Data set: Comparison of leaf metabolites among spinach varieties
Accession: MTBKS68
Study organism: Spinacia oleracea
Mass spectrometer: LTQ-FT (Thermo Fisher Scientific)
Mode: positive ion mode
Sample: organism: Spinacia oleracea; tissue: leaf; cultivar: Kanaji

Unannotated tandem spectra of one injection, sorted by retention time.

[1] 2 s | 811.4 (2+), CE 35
737.0 999
680.1 776
736.3 670
788.2 271
666.1 216
722.6 215
1164.5 199
1165.5 183
680.9 124
793.5 111
1065.5 106
1221.5 89
727.9 80
1222.5 77
1066.5 73
1166.6 68
789.0 54
994.5 51
723.4 49
792.7 45
995.5 42
666.9 41

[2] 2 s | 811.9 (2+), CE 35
737.5 999
736.8 575
680.9 486
680.1 314
788.9 228
666.6 220
794.1 175
1166.5 164
723.4 161
1165.5 126
1223.5 106
1222.5 72
1067.5 64
728.6 62
722.8 59
1066.4 58
1164.4 54
1065.5 42
995.6 40
1167.6 40
738.5 39
789.6 33

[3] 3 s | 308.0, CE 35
280.0 999
244.1 950
265.9 450
202.0 280
245.1 137
175.0 92
209.2 87
208.1 84
180.2 43
223.0 34
238.1 33
216.1 24

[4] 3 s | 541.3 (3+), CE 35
736.5 999
491.4 144
509.7 110
525.6 68
737.4 62
498.0 59
680.1 49
456.2 22
728.1 21
582.8 21

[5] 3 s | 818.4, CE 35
786.4 999
736.3 830
777.8 642
679.8 574
787.0 535
680.4 298
736.9 275
800.9 258
778.5 227
688.1 205
666.1 202
744.4 191
727.7 120
472.2 118
801.8 105
722.5 98
796.1 81
808.4 69
643.5 69
642.2 64
308.2 62
809.5 57

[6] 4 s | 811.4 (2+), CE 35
736.9 999
680.5 491
1165.4 140
788.2 134
666.2 120
722.8 112
788.9 107
679.8 78
1164.4 78
1222.5 66
793.5 62
1066.5 47
1065.6 47
1166.6 46
794.3 39
723.5 33
1221.6 31
728.3 28
727.6 27
1223.5 26
308.3 23
994.4 22

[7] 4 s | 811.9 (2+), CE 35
737.4 999
680.9 597
736.7 474
789.0 294
680.2 292
738.1 206
1166.6 192
667.0 166
1165.6 165
723.6 149
794.0 148
666.1 110
1223.5 98
1066.4 69
1067.5 69
1164.5 64
728.3 63
1222.5 52
1065.5 48
722.7 44
729.0 36
995.5 36

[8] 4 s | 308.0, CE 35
280.0 999
244.1 900
265.9 424
202.0 290
245.1 142
175.0 92
209.2 90
208.1 74
180.1 36
238.0 32
216.2 27
223.1 22

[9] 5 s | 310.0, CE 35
282.0 999
246.1 566
268.0 513
244.1 242
204.0 199
202.1 90
247.2 75
209.1 69
245.1 61
208.1 58
177.2 55
240.1 33
210.2 29
175.1 29
211.3 27
225.0 23
218.1 21

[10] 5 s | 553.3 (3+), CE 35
690.5 999
631.9 584
541.8 408
575.4 385
701.6 320
676.4 314
733.0 264
538.4 229
456.9 214
425.8 212
747.0 209
451.3 180
518.5 173
621.8 144
533.1 143
520.1 133
681.7 133
481.3 111
583.2 110
533.9 110
632.9 104
529.4 98

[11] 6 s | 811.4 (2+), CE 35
736.8 999
680.2 565
737.5 433
788.5 241
1165.5 198
680.9 193
666.3 175
722.9 164
793.6 118
1164.5 103
1222.5 93
1066.5 60
1065.7 50
1166.5 48
995.4 42
1223.7 35
667.2 34
794.4 31
308.2 30
1221.5 29
727.8 27
789.3 26

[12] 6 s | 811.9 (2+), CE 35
737.1 999
680.9 425
737.9 265
680.1 225
788.8 207
723.1 133
1166.5 129
1165.4 104
666.2 85
794.0 84
666.8 83
789.5 71
1066.5 59
1222.5 56
1167.6 54
728.3 53
1067.4 50
1164.4 48
728.9 46
1223.6 35
794.9 30
682.0 24

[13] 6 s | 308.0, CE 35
280.0 999
244.1 818
266.0 435
202.1 251
245.1 129
209.0 91
208.1 84
175.1 80
180.2 32
238.1 23
216.2 23

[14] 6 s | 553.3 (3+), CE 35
690.5 999
532.5 380
631.6 318
632.4 300
621.9 262
691.5 244
676.6 216
541.6 209
575.6 194
732.8 177
425.7 170
481.2 162
547.3 152
466.7 149
529.5 145
526.2 141
746.7 126
519.3 123
421.0 122
538.6 122
677.8 111
489.1 109

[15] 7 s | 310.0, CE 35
282.0 999
246.1 585
267.9 485
244.1 277
204.1 160
202.1 88
245.1 73
247.2 71
209.1 53
208.1 52
177.1 47
175.0 33
211.2 30
180.2 25
210.2 23

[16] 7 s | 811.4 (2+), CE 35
736.6 999
680.1 567
788.2 191
737.4 161
1164.5 149
666.1 137
1165.5 120
722.7 110
680.9 97
793.1 73
1065.4 67
1221.5 64
1222.5 58
1066.4 49
994.4 44
794.0 42
723.4 38
727.7 36
1166.5 36
801.7 34
789.0 30
728.5 24

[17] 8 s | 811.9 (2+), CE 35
737.4 999
680.9 485
736.7 406
680.2 274
788.8 221
666.6 196
1166.5 146
723.4 140
794.2 127
1165.5 111
728.6 103
1223.6 80
722.7 70
789.5 70
1222.6 66
1066.5 61
1067.5 51
1164.6 46
1167.5 40
995.6 38
667.4 36
308.1 29

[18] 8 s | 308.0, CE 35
280.1 999
244.1 899
266.0 473
202.1 292
245.1 146
209.1 86
175.1 80
208.1 68
180.2 26
216.2 21

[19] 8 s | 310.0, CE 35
282.1 999
246.1 541
268.0 500
244.1 262
204.0 207
202.1 101
247.0 79
177.1 61
208.1 53
209.2 50
245.1 39
210.2 29
239.9 25
180.2 25
211.1 22
175.1 21

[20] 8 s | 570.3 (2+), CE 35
541.5 999
561.3 84
506.0 76
483.0 59
492.0 53
561.9 49
539.3 37
539.9 30
408.4 26
440.1 21
449.0 21
548.3 20

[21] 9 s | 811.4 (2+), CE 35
737.1 999
680.5 560
736.4 330
788.4 238
1165.5 182
722.7 179
679.8 160
666.2 154
1164.5 105
728.0 101
793.3 93
1066.4 70
1222.5 68
794.2 65
1166.5 63
1221.6 58
666.9 53
1065.4 44
723.5 44
995.5 38
994.4 34
308.2 28

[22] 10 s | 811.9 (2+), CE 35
737.5 999
736.8 577
680.9 489
680.1 320
789.1 249
723.2 157
1166.5 156
667.0 131
794.2 128
1165.5 121
666.2 95
728.5 88
1223.6 80
1164.7 76
1066.5 69
1067.6 66
1222.5 51
1065.5 42
995.4 39
996.5 35
1167.6 35
724.0 35

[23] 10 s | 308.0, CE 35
280.0 999
244.1 881
266.0 440
202.1 272
245.2 107
209.1 93
208.1 77
175.1 77
180.2 31
238.0 24
223.1 21
216.2 21

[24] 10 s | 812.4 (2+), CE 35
737.7 999
680.6 378
736.7 285
681.3 268
789.3 197
667.2 138
1167.5 126
1166.6 124
738.5 118
794.6 100
723.9 98
1165.6 85
723.0 68
682.0 67
790.0 60
1066.5 55
729.0 52
1224.6 47
1067.5 42
1222.7 40
1223.5 40
666.2 39

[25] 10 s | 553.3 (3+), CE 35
690.6 999
631.9 723
575.6 325
425.8 303
456.5 206
420.9 205
676.5 190
576.5 175
701.6 175
519.9 170
547.2 165
538.5 154
623.6 154
691.4 154
407.6 142
820.8 125
526.7 113
702.3 108
725.9 104
732.8 103
508.8 101
529.6 97

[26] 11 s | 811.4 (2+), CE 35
737.0 999
680.5 501
736.3 250
788.2 187
1165.5 177
679.8 156
722.7 150
666.2 132
1164.5 115
1066.5 77
794.1 67
793.2 60
727.8 58
1222.6 57
1065.5 53
1166.5 53
788.9 51
723.4 49
1221.6 42
995.4 35
994.4 35
801.7 33

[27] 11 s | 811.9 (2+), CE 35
737.3 999
680.5 614
736.6 324
738.0 274
789.0 249
723.2 190
1166.5 164
681.4 131
666.9 112
666.2 107
1165.6 105
793.8 85
794.5 74
1164.7 72
1067.4 71
1223.6 66
1222.6 66
1066.4 45
724.1 42
802.4 42
728.9 36
1167.7 34

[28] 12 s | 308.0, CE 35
280.0 999
244.1 862
266.0 463
202.0 298
245.1 135
208.1 93
209.2 91
175.1 83
238.0 31
180.1 30
223.1 25

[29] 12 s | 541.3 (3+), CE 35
737.0 999
736.2 998
509.5 239
491.6 175
525.4 89
497.9 79
526.1 72
679.8 65
680.6 53
524.4 30
461.8 27
582.9 26
482.0 26
484.0 25
456.2 25
519.9 25
474.8 24
453.8 24

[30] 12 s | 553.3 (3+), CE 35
690.5 999
575.4 377
676.5 341
631.8 319
632.6 300
533.6 278
701.5 253
542.1 245
733.0 220
460.7 199
425.9 195
746.9 190
456.9 178
691.4 148
538.2 137
451.3 127
473.6 126
468.1 125
668.1 123
489.0 123
481.0 114
527.8 111

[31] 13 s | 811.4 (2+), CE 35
736.8 999
680.2 531
737.4 253
666.2 174
681.0 163
1165.5 154
722.8 151
788.2 148
793.5 118
1164.5 81
1222.6 77
788.9 77
728.3 73
1066.5 61
666.9 52
1166.5 52
794.5 48
1065.5 47
723.5 45
1221.6 44
995.4 42
802.1 29

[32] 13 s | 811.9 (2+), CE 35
737.5 999
736.8 551
681.0 460
680.2 322
788.9 237
723.2 181
1166.5 161
794.0 138
1165.5 122
666.8 92
666.1 86
1164.5 73
1067.4 70
728.6 66
1222.8 63
1223.6 58
724.0 43
1066.4 41
1167.6 39
308.2 36
795.0 35
995.4 34

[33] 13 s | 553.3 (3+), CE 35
690.2 999
690.9 709
631.9 569
533.6 519
542.0 484
733.2 403
668.2 361
531.7 340
466.5 295
575.3 284
481.3 273
460.8 270
681.7 241
421.1 239
538.6 237
621.7 235
499.9 223
676.7 218
701.4 193
332.9 175
702.4 159
492.7 153

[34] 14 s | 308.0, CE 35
280.0 999
244.1 876
266.0 464
202.0 278
245.1 114
175.0 94
209.2 93
208.0 72
180.1 32
216.0 25
238.0 23

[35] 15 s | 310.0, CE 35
282.0 999
246.0 667
268.0 515
244.1 339
204.1 176
247.1 105
202.1 102
209.1 71
175.1 43
208.1 41
177.2 37
240.0 35
211.2 25
210.1 22

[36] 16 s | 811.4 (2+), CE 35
736.7 999
680.4 700
737.4 389
788.5 273
1165.5 179
666.5 175
722.9 154
793.8 138
1164.5 110
1222.7 107
728.0 87
1065.5 61
1166.6 58
1066.5 56
995.4 50
681.5 46
1221.6 44
308.1 41
665.8 37
802.0 36
671.7 29
779.7 26

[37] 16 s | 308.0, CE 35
280.0 999
244.1 862
266.0 528
202.0 270
245.0 142
175.2 77
209.2 77
208.1 72
223.0 31
180.2 30
238.0 29
216.1 22

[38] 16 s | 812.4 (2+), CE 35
737.7 999
736.8 324
680.5 287
681.3 222
789.4 199
738.4 116
794.4 113
1167.5 111
1166.5 107
723.8 105
1224.5 75
722.9 74
666.7 69
681.9 65
728.3 65
1223.6 51
1067.4 48
1165.5 44
667.5 44
729.2 34
1164.6 33
1068.3 31

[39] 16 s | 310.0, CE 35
282.0 999
246.1 588
268.0 512
244.1 287
204.1 181
202.1 100
247.1 67
209.1 58
245.1 53
208.1 48
175.1 41
177.1 38
211.2 37
240.0 32
210.2 29
218.1 20

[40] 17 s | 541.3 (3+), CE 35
736.5 999
491.3 126
509.6 106
497.8 62
680.0 47
737.4 33
526.0 26
525.4 26
582.9 24
808.5 24

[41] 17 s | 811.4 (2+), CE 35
736.8 999
680.3 680
737.4 272
788.5 247
1165.5 226
666.2 165
723.0 139
794.1 115
1222.7 90
1164.5 84
1066.5 80
1166.6 62
1065.4 44
728.0 44
793.4 43
995.5 40
666.9 36
308.3 36
1067.4 29
681.4 26
1223.7 25
671.6 24

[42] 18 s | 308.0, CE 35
280.0 999
244.1 794
265.9 451
202.0 246
245.1 127
175.1 80
209.1 74
208.2 68
180.2 30
238.1 26
223.0 23

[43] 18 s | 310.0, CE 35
282.0 999
267.9 483
246.1 482
244.1 304
204.1 165
247.1 79
202.1 78
245.2 74
177.0 54
208.1 51
209.3 51
210.3 24
240.1 23
211.2 21

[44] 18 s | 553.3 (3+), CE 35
691.0 999
690.2 978
632.0 862
676.5 675
542.0 603
575.2 492
622.0 473
733.1 462
701.5 428
451.5 361
575.9 345
457.0 320
425.9 315
533.5 314
538.5 294
481.3 254
681.6 253
747.0 247
532.3 219
529.5 211
519.7 182
468.2 175

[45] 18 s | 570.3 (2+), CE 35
541.5 999
561.5 126
506.0 67
539.6 61
483.0 53
492.0 51
548.5 32
449.2 26
408.4 26
440.2 25

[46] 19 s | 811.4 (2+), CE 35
736.9 999
680.5 517
788.5 149
1165.5 144
666.2 108
679.8 84
1166.5 79
722.9 78
1222.5 73
1066.5 69
793.7 69
1164.7 62
1221.5 49
738.0 46
727.9 39
1065.4 36
794.5 34
723.6 32
666.9 26
728.6 25
1359.5 24
780.3 23

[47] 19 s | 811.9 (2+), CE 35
737.3 999
680.9 607
788.9 342
680.2 305
736.7 302
738.1 296
1166.5 226
667.0 204
723.4 155
794.5 139
1165.6 115
1066.5 95
1164.7 92
666.1 64
1067.5 62
728.4 59
1223.6 54
793.5 52
1065.5 51
722.5 51
682.0 46
1222.6 40

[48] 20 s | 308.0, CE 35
280.1 999
244.1 797
265.9 469
202.1 227
245.1 106
175.0 91
208.2 77
209.2 76
238.0 25
180.3 24

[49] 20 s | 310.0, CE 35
282.0 999
246.1 554
268.0 461
244.1 272
204.1 184
247.2 94
202.0 83
209.2 61
245.2 49
177.2 47
208.1 38
175.1 30
240.0 26
211.2 21
180.1 20

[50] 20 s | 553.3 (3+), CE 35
690.4 999
631.9 659
542.3 514
575.6 413
732.8 352
691.5 273
676.5 253
460.8 242
677.5 233
457.0 230
533.6 229
632.8 223
701.3 212
630.6 197
702.0 181
468.0 170
621.8 168
682.4 154
528.1 151
733.5 130
747.2 130
425.6 129

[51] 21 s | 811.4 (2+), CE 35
737.0 999
680.2 473
788.3 206
736.3 199
1165.5 178
680.9 168
666.2 141
722.7 127
793.7 102
1164.5 78
1222.6 70
1066.5 69
789.0 68
1166.5 51
1221.6 47
723.5 46
727.8 45
995.4 43
1065.5 42
667.0 41
728.5 40
737.9 37

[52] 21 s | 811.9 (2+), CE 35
737.5 999
680.5 646
736.7 488
789.0 233
667.0 148
1165.5 144
1166.5 142
723.6 133
681.4 131
794.5 89
666.1 86
722.9 76
1223.5 70
1067.5 66
1222.5 60
793.7 58
1164.5 55
728.2 51
1066.5 51
1167.5 38
1065.4 32
995.4 31

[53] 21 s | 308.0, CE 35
280.0 999
244.0 909
266.0 529
202.0 298
245.1 114
175.1 85
208.3 76
209.1 74
180.2 44
238.0 36
223.0 22
216.2 21

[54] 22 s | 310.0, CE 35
282.1 999
246.1 577
267.9 519
244.1 273
204.1 189
245.3 103
202.1 99
247.1 86
209.1 67
280.9 57
177.1 53
208.1 47
210.2 30
175.1 26
239.9 26
211.2 25
225.0 23
203.2 20

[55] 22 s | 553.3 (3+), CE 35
690.3 999
691.0 938
541.7 725
575.4 652
632.4 552
533.5 520
631.8 518
676.3 454
425.8 430
733.0 404
456.9 390
527.5 296
680.6 251
621.7 251
701.5 249
504.2 228
489.5 221
481.1 209
538.5 205
542.5 202
747.0 194
536.0 191

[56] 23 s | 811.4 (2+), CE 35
736.7 999
680.1 406
737.4 356
681.0 180
666.3 169
1165.5 164
788.3 159
722.9 145
728.0 103
793.7 96
1164.7 95
1222.4 80
789.0 63
1066.5 58
1166.6 57
794.4 36
995.4 32
1221.4 32
1065.4 31
1223.4 29
308.3 24
671.0 24

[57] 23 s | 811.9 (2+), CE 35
737.4 999
680.9 447
736.7 293
680.1 230
789.0 218
1166.5 158
666.9 124
1165.5 110
723.6 108
794.6 81
666.1 79
1223.6 73
793.8 59
722.8 57
728.6 53
1164.5 49
1066.6 45
1167.6 41
1222.6 40
802.5 39
1067.5 35
995.5 29

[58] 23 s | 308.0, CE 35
280.0 999
244.0 935
265.9 432
202.0 285
245.1 139
209.2 89
175.1 83
208.1 71
180.1 29
223.0 28
238.0 21

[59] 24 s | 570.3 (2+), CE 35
541.5 999
561.3 86
539.5 66
483.0 62
561.9 54
505.8 44
491.7 34
506.4 24
548.5 23
440.3 23
449.1 22

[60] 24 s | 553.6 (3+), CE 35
690.5 999
541.7 327
701.5 301
632.5 297
631.7 293
575.4 289
533.6 248
691.5 242
747.2 211
426.0 190
681.7 189
532.0 183
676.2 172
622.4 171
457.1 161
677.0 156
451.3 153
547.7 152
481.5 147
520.0 141
733.5 134
490.6 115

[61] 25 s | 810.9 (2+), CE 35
736.3 999
737.0 661
679.8 515
680.4 378
788.1 311
1164.5 292
666.0 216
722.5 196
793.2 157
1065.5 128
1165.5 125
1221.5 112
1222.5 70
727.6 64
994.4 58
1066.6 48
794.0 46
308.2 36
995.4 28
456.3 26
780.5 25
555.1 25

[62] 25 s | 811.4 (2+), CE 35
736.7 999
680.1 536
737.4 198
1165.5 159
722.8 139
788.6 139
666.6 127
681.0 122
1164.5 115
787.9 96
1066.5 60
794.0 60
665.8 59
1065.4 57
1221.6 56
793.2 54
1222.5 47
727.6 43
1166.6 41
728.5 40
995.5 32
801.8 32

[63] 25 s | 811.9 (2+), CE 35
737.5 999
680.9 703
736.8 540
788.9 386
680.1 337
1166.5 174
1165.5 143
723.3 118
666.1 112
1066.5 98
1223.6 97
794.1 87
666.8 85
1222.6 70
995.4 68
722.5 65
728.6 62
802.5 58
1065.6 57
1167.4 54
1221.6 52
1067.5 44
